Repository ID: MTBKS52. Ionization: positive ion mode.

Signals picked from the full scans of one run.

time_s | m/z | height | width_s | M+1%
574 | 139.994 | 2.3e1 | 6 | -
574 | 112.959 | 1.2e1 | 5 | -
574 | 113.018 | 1.2e1 | 4 | -
574 | 126.966 | 9.1e0 | 4 | -
575 | 102.018 | 1.4e1 | 4 | -
577 | 171.991 | 1.6e1 | 11 | -
578 | 154.992 | 1.4e1 | 3 | -
578 | 159.967 | 1.0e1 | 6 | -
578 | 100.517 | 1.6e1 | 5 | -
579 | 111.988 | 2.4e1 | 7 | -
580 | 130.012 | 2.1e1 | 15 | -
580 | 258.888 | 1.2e1 | 7 | -
580 | 110.021 | 2.6e1 | 9 | -
583 | 153.983 | 8.1e0 | 3 | -
583 | 171.999 | 9.1e0 | 4 | -
584 | 165.984 | 7.1e0 | 6 | -
584 | 143.047 | 7.9e0 | 4 | -
585 | 110.023 | 3.2e1 | 91 | -
585 | 130.971 | 4.9e1 | 57 | -
585 | 115.977 | 1.5e1 | 7 | -
585 | 112.964 | 1.5e1 | 5 | -
585 | 101.016 | 6.1e0 | 3 | -
586 | 158.006 | 3.4e1 | 16 | -
587 | 112.523 | 1.0e1 | 8 | -
587 | 159.971 | 1.0e1 | 2 | -
588 | 236.936 | 9.1e0 | 4 | -
588 | 140.959 | 9.1e0 | 3 | -
589 | 113.019 | 1.5e1 | 4 | 13
589 | 101.074 | 1.0e1 | 4 | -
590 | 130.007 | 1.8e1 | 4 | -
591 | 159.968 | 1.3e1 | 5 | -
591 | 102.017 | 1.2e1 | 13 | -
592 | 111.525 | 2.4e1 | 6 | -
592 | 258.876 | 1.2e1 | 5 | -
592 | 183.083 | 4.2e1 | 5 | -
593 | 169.980 | 1.3e1 | 3 | -
594 | 141.962 | 3.8e1 | 9 | -
594 | 199.989 | 7.1e0 | 7 | -
595 | 139.993 | 2.8e1 | 15 | -
595 | 100.018 | 1.0e1 | 5 | -
596 | 115.969 | 2.3e1 | 8 | -
597 | 101.080 | 1.2e1 | 3 | -
597 | 169.983 | 1.0e1 | 3 | -
597 | 154.980 | 1.5e1 | 4 | -
598 | 130.013 | 1.6e1 | 3 | -
599 | 100.514 | 2.2e1 | 24 | -
599 | 241.878 | 1.3e1 | 7 | -
600 | 128.955 | 4.1e1 | 24 | -
600 | 112.964 | 1.2e1 | 6 | -
600 | 144.985 | 7.1e0 | 4 | -
600 | 115.974 | 2.0e1 | 3 | -
601 | 140.992 | 1.6e1 | 5 | -
601 | 112.522 | 8.1e0 | 5 | -
601 | 159.967 | 1.2e1 | 6 | -
601 | 117.961 | 1.0e1 | 4 | -
602 | 158.003 | 3.0e1 | 3 | -
603 | 147.969 | 6.1e0 | 6 | -
603 | 100.018 | 1.1e1 | 5 | -
604 | 461.245 | 2.0e1 | 4 | -
604 | 130.012 | 1.4e1 | 3 | -
604 | 184.981 | 1.5e1 | 10 | -
605 | 446.234 | 2.3e1 | 5 | -
605 | 116.983 | 7.1e0 | 4 | -
605 | 415.194 | 3.0e1 | 5 | -
606 | 145.933 | 1.0e1 | 3 | -
606 | 243.880 | 8.1e0 | 5 | -
606 | 460.241 | 4.9e1 | 7 | -
607 | 110.023 | 3.0e1 | 6 | -
607 | 141.006 | 6.1e0 | 6 | -
608 | 158.007 | 3.0e1 | 6 | -
608 | 159.963 | 1.4e1 | 5 | -
608 | 114.973 | 7.1e0 | 10 | -
608 | 143.965 | 2.5e1 | 15 | -
608 | 111.984 | 1.2e1 | 3 | -
610 | 346.282 | 4.2e1 | 8 | -
611 | 115.969 | 3.1e1 | 21 | -
612 | 139.992 | 2.3e1 | 14 | -
612 | 111.987 | 1.4e1 | 4 | -
612 | 128.958 | 3.7e1 | 6 | -
612 | 360.296 | 3.7e1 | 6 | -
612 | 241.879 | 1.5e1 | 7 | -
612 | 171.991 | 1.1e1 | 5 | -
613 | 184.987 | 2.5e1 | 16 | -
613 | 111.525 | 1.9e1 | 22 | -
613 | 117.967 | 8.7e0 | 6 | -
613 | 165.982 | 8.1e0 | 5 | -
614 | 113.015 | 7.6e0 | 6 | -
615 | 101.514 | 6.1e0 | 2 | -
615 | 158.003 | 3.5e1 | 12 | -
615 | 101.076 | 9.1e0 | 10 | -
616 | 191.176 | 1.4e1 | 8 | -
616 | 159.968 | 1.1e1 | 6 | -
616 | 135.119 | 1.8e1 | 6 | -
617 | 143.961 | 1.7e1 | 10 | -
617 | 361.302 | 1.6e1 | 7 | -
617 | 143.039 | 8.1e0 | 4 | -
618 | 677.332 | 4.3e1 | 8 | -
618 | 728.240 | 8.1e0 | 6 | -
618 | 335.249 | 5.0e1 | 7 | -
619 | 705.791 | 1.8e1 | 3 | -
619 | 701.295 | 5.1e1 | 7 | -
619 | 404.319 | 5.0e1 | 7 | -
619 | 368.129 | 3.6e1 | 9 | -
619 | 139.989 | 2.8e1 | 3 | -
619 | 732.232 | 1.8e1 | 6 | -
619 | 285.110 | 1.3e1 | 4 | -
619 | 358.136 | 7.1e0 | 6 | -
620 | 706.283 | 2.1e1 | 6 | -
620 | 130.011 | 2.0e1 | 21 | -
620 | 704.263 | 1.8e1 | 7 | -
621 | 366.131 | 4.3e1 | 9 | -
621 | 182.978 | 2.0e1 | 3 | -
621 | 382.253 | 1.4e1 | 3 | -
621 | 113.022 | 1.2e1 | 3 | -
621 | 151.093 | 8.3e0 | 6 | -
622 | 695.360 | 5.1e1 | 3 | -
622 | 660.326 | 4.7e1 | 8 | -
622 | 733.238 | 1.4e1 | 3 | -
622 | 112.523 | 1.2e1 | 8 | -
622 | 568.204 | 1.1e1 | 3 | -
622 | 100.015 | 9.5e0 | 4 | -
623 | 128.959 | 3.0e1 | 4 | -
623 | 390.305 | 4.8e1 | 10 | -
623 | 110.023 | 2.4e1 | 12 | -
624 | 102.015 | 1.2e1 | 6 | -
624 | 404.314 | 4.4e1 | 4 | -
624 | 186.959 | 3.8e1 | 13 | -
624 | 171.995 | 8.1e0 | 5 | -
625 | 117.966 | 8.3e0 | 10 | -
625 | 159.970 | 8.1e0 | 4 | -
626 | 100.515 | 2.0e1 | 7 | -
626 | 158.006 | 2.9e1 | 13 | -
626 | 241.883 | 1.4e1 | 6 | -
628 | 140.996 | 1.5e1 | 6 | -
628 | 165.990 | 1.0e1 | 6 | -
628 | 143.041 | 6.9e0 | 3 | -
629 | 139.992 | 3.3e1 | 6 | -
629 | 111.990 | 1.4e1 | 7 | -
630 | 184.983 | 2.8e1 | 7 | -
630 | 492.245 | 2.3e1 | 6 | -
631 | 100.512 | 2.1e1 | 6 | -
632 | 452.203 | 1.0e1 | 4 | -
632 | 101.077 | 8.1e0 | 11 | -
632 | 153.982 | 7.3e0 | 6 | -
633 | 102.019 | 1.1e1 | 5 | -
633 | 366.633 | 1.3e1 | 8 | -
633 | 143.960 | 1.0e1 | 5 | -
633 | 159.972 | 1.0e1 | 4 | -
633 | 102.014 | 9.1e0 | 5 | -
634 | 705.280 | 2.9e1 | 3 | -
634 | 113.022 | 1.2e1 | 6 | -
634 | 112.523 | 1.2e1 | 7 | -
634 | 137.975 | 6.1e0 | 6 | -
634 | 731.235 | 5.8e1 | 10 | -
634 | 110.022 | 2.6e1 | 11 | -
634 | 184.988 | 2.0e1 | 4 | -
634 | 677.321 | 2.0e1 | 6 | -
634 | 498.279 | 1.5e1 | 6 | -
634 | 752.205 | 7.1e0 | 5 | -
635 | 100.512 | 2.3e1 | 7 | -
635 | 516.299 | 1.2e1 | 3 | -
635 | 706.780 | 1.0e1 | 5 | -
636 | 715.280 | 1.3e1 | 4 | -
636 | 367.133 | 5.0e1 | 10 | 43
636 | 497.284 | 3.8e1 | 8 | -
636 | 706.291 | 1.9e1 | 5 | -
637 | 515.289 | 3.3e1 | 7 | -
637 | 702.292 | 1.9e1 | 3 | -
637 | 701.306 | 4.5e1 | 3 | -
637 | 617.242 | 1.3e1 | 4 | -
637 | 159.966 | 7.1e0 | 3 | -
638 | 171.995 | 7.1e0 | 2 | -
638 | 285.118 | 7.1e0 | 4 | -
638 | 577.251 | 2.8e1 | 6 | -
638 | 595.244 | 2.5e1 | 4 | -
639 | 659.321 | 2.0e1 | 3 | -
639 | 143.965 | 1.8e1 | 4 | -
639 | 366.633 | 1.3e1 | 8 | -
639 | 100.018 | 1.0e1 | 6 | -
639 | 158.003 | 2.9e1 | 5 | -
639 | 358.149 | 1.2e1 | 4 | -
640 | 478.257 | 1.5e1 | 2 | -
641 | 139.996 | 2.0e1 | 3 | -
641 | 165.990 | 1.1e1 | 4 | -
641 | 159.969 | 1.0e1 | 6 | -
641 | 156.961 | 6.1e0 | 5 | -
642 | 182.980 | 1.5e1 | 8 | -
642 | 111.990 | 1.5e1 | 6 | -
643 | 184.989 | 1.7e1 | 4 | -
643 | 171.993 | 7.1e0 | 5 | -
643 | 492.240 | 1.9e1 | 8 | -
643 | 112.520 | 1.5e1 | 7 | -
643 | 540.257 | 1.1e1 | 5 | -
643 | 452.219 | 1.1e1 | 4 | -
643 | 304.295 | 7.1e0 | 3 | -
644 | 111.524 | 2.6e1 | 18 | -
644 | 130.016 | 1.9e1 | 6 | -
644 | 241.879 | 1.4e1 | 4 | -
644 | 113.025 | 8.1e0 | 6 | -
644 | 115.971 | 1.7e1 | 5 | -
